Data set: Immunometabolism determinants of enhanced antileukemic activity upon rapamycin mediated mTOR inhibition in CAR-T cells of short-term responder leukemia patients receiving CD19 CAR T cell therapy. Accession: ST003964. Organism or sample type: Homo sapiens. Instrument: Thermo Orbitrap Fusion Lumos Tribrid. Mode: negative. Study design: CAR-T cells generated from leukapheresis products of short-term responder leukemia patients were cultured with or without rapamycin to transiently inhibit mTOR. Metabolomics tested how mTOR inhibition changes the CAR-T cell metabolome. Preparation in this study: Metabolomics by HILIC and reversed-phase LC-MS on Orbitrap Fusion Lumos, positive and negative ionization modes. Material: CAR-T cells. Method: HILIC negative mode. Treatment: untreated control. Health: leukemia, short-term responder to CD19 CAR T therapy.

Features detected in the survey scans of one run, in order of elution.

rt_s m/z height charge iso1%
552 258.8190 7.1e4 - -
552 71.0138 6.1e4 - -
552 100.9051 5.5e4 - -
552 132.9235 5.1e4 - -
553 105.0194 5.3e4 - -
553 113.0244 1.3e5 - -
553 161.0455 5.9e4 - -
554 254.0802 2.0e5 1 9
554 179.0561 1.4e5 - -
554 114.0197 6.8e4 - -
554 281.0991 6.0e4 - -
554 88.0405 5.0e4 - -
554 131.0350 3.3e5 1 6
554 250.0480 7.4e4 - -
554 127.0013 6.8e4 - -
554 223.7983 5.6e4 - -
554 318.0293 4.5e4 - -
555 118.9269 5.8e4 - -
555 87.0452 5.3e4 - -
556 269.0878 7.5e4 - -
556 252.0451 5.0e4 - -
557 271.9630 1.5e5 - -
557 189.0405 1.0e5 - -
557 304.9883 4.4e4 - -
558 171.9469 2.4e5 - -
559 137.0356 5.7e4 - -
559 116.9341 6.1e4 - -
560 127.0765 2.3e5 1 7
560 104.0100 5.7e5 1 15
561 243.9681 1.6e5 1 8
561 229.1081 4.3e4 - -
561 173.0819 2.1e5 1 10
561 257.9837 1.6e5 - -
562 89.0270 1.5e5 - -
563 123.9021 5.4e5 - -
563 125.8998 2.8e5 - -
563 148.9912 6.6e4 - -
564 221.0601 1.9e5 - -
564 262.9896 6.0e4 - -
565 286.9120 5.3e5 - -
565 232.9247 4.5e5 - -
565 288.9088 2.6e5 - -
565 249.0551 2.2e5 1 9
565 274.0867 2.2e5 1 10
565 250.9816 2.1e5 - -
565 209.9341 1.3e5 - -
565 272.8832 1.2e5 - -
565 252.9785 9.7e4 - -
565 212.9276 8.3e4 - -
565 287.9116 8.0e4 - -
565 234.9211 7.1e4 - -
565 219.0444 6.9e4 - -
565 233.9242 6.6e4 - -
565 174.9537 6.1e4 - -
565 211.9309 5.6e4 - -
565 170.0822 5.6e4 - -
565 313.9311 5.2e4 - -
565 154.9474 5.0e4 - -
565 256.9611 4.7e4 - -
565 268.9014 4.5e4 - -
565 114.9363 1.4e5 - -
565 127.8973 8.2e4 - -
565 292.8915 7.8e4 - -
565 364.8894 6.8e4 - -
565 168.9974 6.0e4 - -
566 113.9890 7.4e4 - -
567 132.9531 4.4e4 - -
568 134.0473 4.8e4 - -
569 118.9269 7.0e4 - -
570 169.8341 1.4e5 - -
570 171.8315 7.5e4 - -
570 182.9301 6.0e4 - -
571 167.8367 1.2e5 - -
571 209.9490 7.8e4 - -
571 291.0769 4.1e4 - -
572 119.0170 4.4e5 - -
572 116.0100 1.9e5 - -
572 130.9573 8.3e4 - -
572 189.8615 4.7e4 - -
572 255.9269 4.2e4 - -
572 115.0037 2.2e5 - -
572 297.8228 9.0e4 - -
572 175.0012 8.8e4 - -
572 299.8198 6.7e4 - -
572 156.9446 6.2e4 - -
573 155.0018 4.4e5 - -
573 216.8537 5.7e4 - -
574 121.0295 1.9e5 - -
574 173.8857 5.8e4 - -
574 153.8687 4.0e5 - -
574 199.8050 3.9e5 - -
574 257.8191 3.8e5 - -
574 255.8222 3.7e5 - -
574 155.8657 2.6e5 - -
574 259.8160 1.4e5 - -
574 96.9221 9.8e4 - -
574 261.8924 8.8e4 - -
574 201.8021 8.5e4 - -
574 263.8894 6.2e4 - -
574 213.0283 5.8e4 - -
574 154.8689 4.6e4 - -
574 299.8663 4.2e4 - -
575 132.9003 2.8e5 - -
575 137.8918 2.0e5 - -
575 171.8887 1.0e5 - -
575 226.0213 6.6e4 - -
575 224.0243 6.4e4 - -
575 131.9915 5.4e4 - -
575 157.8629 4.2e4 - -
575 165.0652 9.2e4 - -
575 228.0281 8.5e4 - -
575 138.8901 5.7e4 - -
576 130.0510 1.9e5 - -
576 88.0405 5.7e4 - -
577 293.1759 4.3e5 - -
577 275.0359 1.2e5 - -
577 292.9475 9.7e4 - -
577 236.1054 9.4e4 - -
577 221.1547 9.0e4 - -
577 294.9445 8.2e4 - -
577 289.9923 8.1e4 - -
577 316.8903 7.3e4 - -
577 220.9710 5.8e4 - -
577 150.8866 5.2e4 - -
577 442.1421 4.8e4 - -
577 330.9190 4.5e4 - -
577 373.1018 4.4e4 - -
577 115.9208 1.2e5 - -
577 111.0201 7.1e4 - -
577 325.9167 4.6e4 - -
577 152.8837 4.5e4 - -
577 198.9543 4.1e4 - -
578 94.9251 5.6e5 - -
578 371.1047 1.1e5 - -
578 155.0098 6.0e4 - -
578 311.1688 5.8e4 - -
578 247.9976 5.3e4 - -
578 100.9337 3.3e5 - -
578 394.0555 2.8e5 1 22
578 290.9688 2.6e5 - -
578 285.9998 2.1e5 - -
578 195.0448 2.1e5 - -
578 191.0198 2.1e5 - -
578 274.9754 1.3e5 - -
578 294.1793 8.4e4 - -
578 276.9723 8.1e4 - -
578 312.9085 7.1e4 - -
578 129.9945 7.0e4 - -
578 309.1709 6.5e4 - -
578 258.9978 6.3e4 - -
578 260.9956 5.5e4 - -
578 327.9137 5.2e4 - -
578 336.8986 5.2e4 - -
578 116.9340 4.4e4 - -
578 329.1524 4.2e4 - -
579 129.0194 1.1e5 - -
579 166.0720 9.2e4 - -
579 303.1098 8.0e4 - -
579 98.9720 3.5e5 - -
579 223.0337 2.7e5 1 13
579 261.0629 1.5e5 1 23
579 245.9837 1.0e5 - -
579 334.0344 9.0e4 1 21
579 173.0455 6.8e4 - -
579 429.1256 6.6e4 - -
579 159.0663 6.5e4 - -
579 132.9235 6.1e4 - -
579 300.9389 5.7e4 - -
579 398.1236 5.4e4 - -
579 285.0992 5.0e4 - -
579 124.9840 4.1e4 - -
580 323.0643 1.7e5 1 14
580 353.1394 1.7e5 - -
580 149.0519 6.5e4 - -
580 248.9733 6.3e4 - -
580 298.9419 5.2e4 - -
580 369.1133 5.0e4 - -
580 165.0902 4.9e4 - -
580 72.0091 4.8e4 - -
580 247.0781 4.7e5 1 11
580 299.0198 1.5e5 - -
580 118.9269 9.5e4 - -
580 239.0076 7.7e4 - -
580 325.1844 7.1e4 - -
580 341.9661 7.1e4 - -
580 164.8363 6.2e4 - -
580 261.0744 5.5e4 - -
580 301.0169 5.1e4 - -
580 423.0539 4.1e4 - -
581 195.9058 9.7e4 - -
581 357.0619 7.1e4 - -
581 307.0861 4.3e4 - -
582 146.9660 5.5e5 - -
582 98.0248 2.4e5 - -
582 168.9141 8.3e4 - -
582 170.9112 4.9e4 - -
582 117.9287 3.8e5 1 8
582 161.9137 1.1e5 - -
582 121.9441 1.0e5 - -
582 93.0095 9.3e4 - -
